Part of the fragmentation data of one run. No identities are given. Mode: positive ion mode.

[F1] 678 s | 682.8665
strong (>30%): 210.050 228.019 555.198
medium (5-30%): 455.080 211.085 556.236 654.303 200.040
weak (<5%): 229.078 327.973

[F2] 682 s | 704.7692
strong (>30%): 577.212 350.009
medium (5-30%): 578.202 477.105 351.021 232.025 368.005 478.102
weak (<5%): 352.013 250.029

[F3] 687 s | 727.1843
strong (>30%): 682.340 435.132
medium (5-30%): 683.340 453.118 210.001 436.125 707.176 707.518 228.031 454.115

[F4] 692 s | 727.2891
strong (>30%): 682.386 435.119 683.286
medium (5-30%): 210.077 453.143 436.136 228.045 555.233 454.184 455.106

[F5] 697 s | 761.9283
strong (>30%): 682.361
medium (5-30%): 683.342
weak (<5%): 705.799 703.827 704.684 703.059 706.935 702.583 681.197 705.304

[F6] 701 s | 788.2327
strong (>30%): 435.103 707.432
medium (5-30%): 453.077 436.102 689.442 708.447 707.046 409.084 417.024 706.371

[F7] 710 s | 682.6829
strong (>30%): 210.017 555.217
medium (5-30%): 228.017 455.073 556.215 211.028 654.364 200.018
weak (<5%): 328.023 456.053

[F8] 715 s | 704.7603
strong (>30%): 577.232 350.020 477.117
medium (5-30%): 350.980 578.226 232.033 368.055 478.097
weak (<5%): 250.006 351.988

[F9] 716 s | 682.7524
strong (>30%): 210.038 228.039 555.192
medium (5-30%): 455.102 556.208 211.034 456.143 654.322 327.980
weak (<5%): 200.071

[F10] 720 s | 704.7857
strong (>30%): 577.213 350.019
medium (5-30%): 578.180 350.996 231.983 477.102 367.992 478.087
weak (<5%): 250.016 579.228

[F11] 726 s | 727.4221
strong (>30%): 682.353 683.322
medium (5-30%): 210.042 435.154 228.050 555.240 453.147 436.205
weak (<5%): 707.008 455.120

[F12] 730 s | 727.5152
strong (>30%): 682.367
medium (5-30%): 683.307 210.030 435.102 228.002 555.203 453.123
weak (<5%): 455.089 454.105 436.150

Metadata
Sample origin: Fungi
Mass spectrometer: amaZon X
Preparation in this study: Crude extracts of fungal strains in pure culture analysed by UPLC-ESI-MS/MS on an amaZon X ion trap.
This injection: material: crude extract of pure fungal culture; setting: root endosphere isolate; method: UPLC-ESI-MS/MS, amaZon X
Title: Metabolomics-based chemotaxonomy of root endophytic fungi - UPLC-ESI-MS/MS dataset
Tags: Endophytes, Fungi
